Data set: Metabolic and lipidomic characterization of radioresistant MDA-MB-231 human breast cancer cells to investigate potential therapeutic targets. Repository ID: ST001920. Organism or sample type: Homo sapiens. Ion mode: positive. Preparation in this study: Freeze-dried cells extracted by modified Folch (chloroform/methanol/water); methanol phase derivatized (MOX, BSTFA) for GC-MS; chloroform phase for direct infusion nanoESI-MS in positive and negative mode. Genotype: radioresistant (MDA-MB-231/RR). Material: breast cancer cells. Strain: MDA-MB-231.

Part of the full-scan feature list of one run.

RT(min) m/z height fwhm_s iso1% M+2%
0.29 627.0 2.4e4 11 - -
0.29 612.2 2.3e4 8 - -
0.29 835.2 2.3e4 9 80 -
0.29 748.5 1.9e4 7 - -
0.29 686.3 1.8e4 3 - -
0.30 594.1 2.9e4 5 - -
0.30 595.9 2.2e4 9 - -
0.30 1040.6 2.1e4 1 - -
0.30 685.1 1.8e4 2 - -
0.30 639.1 1.8e4 5 - -
0.30 1036.5 3.3e4 1 57 -
0.30 821.9 1.9e4 5 - -
0.30 693.2 1.9e4 4 - -
0.30 1015.2 1.8e4 1 - -
0.30 769.4 1.8e4 5 - -
0.30 706.3 1.6e4 4 - -
0.30 984.4 1.6e4 4 - -
0.30 822.5 2.1e4 9 - -
0.30 775.8 2.0e4 2 - -
0.30 537.0 1.9e4 1 - -
0.30 817.1 3.3e4 9 - -
0.30 704.3 2.8e4 4 - -
0.30 775.2 2.8e4 9 - -
0.30 608.2 2.6e4 9 - -
0.30 584.9 2.6e4 3 - -
0.30 809.5 2.5e4 2 - -
0.30 585.3 2.4e4 2 - -
0.30 833.9 2.1e4 8 - -
0.30 721.6 2.0e4 1 - -
0.30 944.5 1.9e4 1 - -
0.30 1042.2 1.8e4 6 - -
0.30 565.1 1.7e4 4 - -
0.30 688.8 1.7e4 2 - -
0.30 798.5 2.4e4 6 - -
0.30 640.1 2.0e4 1 - -
0.30 752.5 1.8e4 2 - -
0.31 576.5 2.8e4 5 - -
0.31 531.9 2.3e4 1 - -
0.31 796.8 2.2e4 2 - -
0.31 1008.2 1.8e4 1 - -
0.31 792.2 1.7e4 4 - -
0.31 746.2 2.7e4 4 - -
0.31 766.4 2.0e4 5 - -
0.31 485.4 1.9e4 2 - -
0.31 780.3 1.8e4 7 - -
0.31 845.7 1.8e4 2 - -
0.31 832.6 2.6e4 5 - -
0.31 794.6 2.2e4 5 - -
0.31 626.3 2.2e4 8 - -
0.31 1028.0 2.2e4 2 - -
0.31 822.2 1.9e4 3 - -
0.31 763.0 1.7e4 2 - -
0.31 688.3 1.7e4 6 - -
0.31 985.2 3.1e4 7 78 -
0.31 762.7 3.0e4 2 - -
0.31 676.2 1.9e4 4 - -
0.31 735.5 1.9e4 2 - -
0.31 1039.3 1.8e4 6 - -
0.31 808.5 2.7e4 5 - -
0.31 626.4 2.5e4 13 - -
0.31 687.9 1.8e4 8 - -
0.31 826.3 1.8e4 2 - -
0.31 744.9 1.7e4 1 - -
0.31 583.9 1.6e4 1 - -
0.32 592.8 3.0e4 10 - -
0.32 720.6 2.9e4 2 - -
0.32 774.8 2.8e4 7 - -
0.32 814.5 2.1e4 4 - -
0.32 1035.1 2.1e4 12 - -
0.32 564.2 1.8e4 2 - -
0.32 773.6 1.8e4 4 - -
0.32 679.7 1.7e4 1 - -
0.32 896.2 3.4e4 4 - -
0.32 733.5 3.3e4 5 - -
0.32 611.1 3.0e4 4 - -
0.32 1168.7 2.1e4 4 - -
0.32 504.6 1.8e4 5 - -
0.32 750.4 1.8e4 4 - -
0.32 781.7 1.6e4 2 - -
0.32 579.1 3.1e4 4 - -
0.32 537.1 2.2e4 2 - -
0.33 1008.9 2.5e4 4 - -
0.33 623.7 2.0e4 2 - -
0.33 607.1 1.9e4 4 - -
0.33 775.6 1.8e4 3 - -
0.33 843.7 1.7e4 1 82 -
0.33 840.4 1.6e4 1 - -
0.33 594.2 2.8e4 7 - -
0.33 810.8 2.4e4 2 - -
0.33 625.3 2.1e4 6 - -
0.33 825.1 2.1e4 7 - -
0.33 842.7 1.7e4 5 - -
0.33 616.8 1.7e4 8 - -
0.33 684.2 2.5e4 6 - -
0.33 1034.5 2.3e4 11 - -
0.33 680.0 2.2e4 4 - -
0.33 1055.9 2.1e4 3 - -
0.33 835.4 1.9e4 6 - -
0.33 564.6 1.9e4 4 - -
0.33 719.5 1.8e4 3 - -
